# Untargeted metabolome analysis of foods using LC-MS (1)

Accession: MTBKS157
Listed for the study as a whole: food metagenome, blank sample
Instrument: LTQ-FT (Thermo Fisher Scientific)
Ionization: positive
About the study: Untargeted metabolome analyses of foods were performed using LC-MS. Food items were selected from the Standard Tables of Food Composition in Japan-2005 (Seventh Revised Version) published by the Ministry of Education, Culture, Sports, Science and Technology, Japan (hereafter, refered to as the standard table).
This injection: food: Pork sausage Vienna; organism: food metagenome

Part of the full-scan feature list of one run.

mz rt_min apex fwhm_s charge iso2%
1116.630 89.23 1.7e5 23 1 30
520.328 89.32 1.3e5 22 - -
281.247 89.37 1.1e5 12 1 -
299.258 89.46 4.8e5 23 1 2
281.247 89.46 1.3e5 11 - -
332.222 89.54 2.9e5 20 1 2
571.280 89.60 2.1e5 20 1 6
340.190 89.82 3.0e6 21 1 1
679.373 89.82 1.5e6 19 1 8
669.390 90.08 1.8e5 15 1 11
299.258 90.08 1.4e5 20 - -
659.405 90.27 3.7e5 18 1 10
330.206 90.33 1.5e6 20 1 2
438.297 90.45 6.5e6 28 1 -
875.587 90.45 9.2e5 28 1 11
1312.881 90.47 1.4e5 32 1 26
684.340 90.74 3.1e5 28 1 8
1008.572 90.77 3.1e5 20 1 18
571.266 90.77 1.4e5 21 1 5
571.279 90.80 3.0e6 21 1 4
1141.555 90.80 3.2e5 18 1 26
456.404 90.83 1.1e6 33 1 3
1052.695 90.94 1.2e5 30 - -
482.420 91.24 5.3e5 34 1 4
628.338 91.24 1.0e5 44 - -
597.294 91.30 2.3e6 27 1 5
1193.586 91.33 2.7e5 17 1 28
710.355 91.33 1.8e5 55 1 11
1078.711 91.33 1.6e5 24 1 25
583.280 91.75 1.9e5 21 1 -
623.311 91.86 2.5e5 26 1 8
571.280 91.89 2.2e5 21 1 -
342.206 92.09 3.8e6 22 1 2
683.404 92.09 1.8e6 20 1 8
577.400 92.12 3.4e5 18 1 7
573.296 92.12 3.2e5 22 1 6
914.496 92.12 2.0e5 19 1 19
455.265 92.12 1.1e5 30 1 -
683.383 92.12 1.0e5 19 1 10
236.201 92.14 2.2e5 27 1 -
236.200 92.20 1.0e5 32 - -
297.242 92.23 1.2e5 22 1 -
440.313 92.31 3.7e5 50 - -
508.436 92.54 2.3e5 30 1 5
736.370 92.64 1.3e5 23 1 11
623.311 92.67 5.0e5 23 1 7
356.221 92.87 1.2e6 20 1 2
711.437 92.87 2.0e5 16 1 10
597.295 93.40 9.2e5 21 1 6
710.356 93.46 1.6e5 24 1 10
464.305 93.65 1.0e5 47 1 23
927.620 93.70 5.0e5 38 1 13
464.312 93.74 3.0e6 44 1 2
354.206 93.87 1.5e5 21 1 3
736.371 94.17 1.0e5 29 1 11
346.228 94.48 9.4e4 9 - -
344.209 94.54 9.7e4 9 - -
344.215 94.57 1.3e5 29 - -
940.512 94.59 1.1e5 19 1 22
688.417 94.62 1.2e5 21 1 -
344.221 94.65 1.1e7 21 1 1
687.434 94.65 5.4e6 19 1 7
457.281 94.68 1.2e5 21 - -
966.528 94.71 1.0e5 24 1 24
623.311 94.82 6.9e5 61 1 9
701.453 94.85 1.0e5 19 1 13
736.371 94.88 1.1e5 22 1 8
358.237 94.99 2.0e5 19 1 2
710.355 95.14 1.1e5 20 1 8
609.296 95.30 1.7e5 18 1 8
597.294 95.42 1.6e6 28 1 5
712.371 95.73 1.1e5 23 1 9
599.311 95.79 5.2e5 19 1 6
609.296 95.88 1.4e5 20 1 8
252.232 96.07 2.7e5 21 1 -
252.232 96.26 1.8e5 9 - -
466.329 96.32 3.3e5 69 1 -
356.222 96.64 1.4e5 21 1 3
623.311 96.76 3.5e5 21 1 -
484.435 96.86 4.0e5 40 1 -
510.451 97.08 1.8e5 40 1 5
368.222 97.11 1.0e5 21 1 3
623.311 97.59 3.8e5 22 1 7
250.216 97.98 2.6e5 20 1 1
623.310 98.62 2.4e6 28 1 -
736.371 98.81 1.8e5 22 1 9
645.294 98.81 1.3e5 22 1 8
767.499 99.32 4.5e5 15 1 12
384.252 99.35 2.9e6 19 1 2
370.237 99.69 9.2e5 24 1 2
739.468 99.72 1.4e5 17 1 12
666.603 100.06 9.8e4 22 1 9
937.862 100.06 9.6e4 18 1 26
438.298 100.30 1.3e5 47 1 -
627.342 100.47 3.7e5 11 1 7
737.330 100.56 9.7e4 21 1 10
386.269 100.76 3.4e5 12 1 3
264.232 100.82 6.6e5 14 1 1
527.457 100.82 1.2e5 12 1 7
398.269 100.90 2.0e5 12 1 3
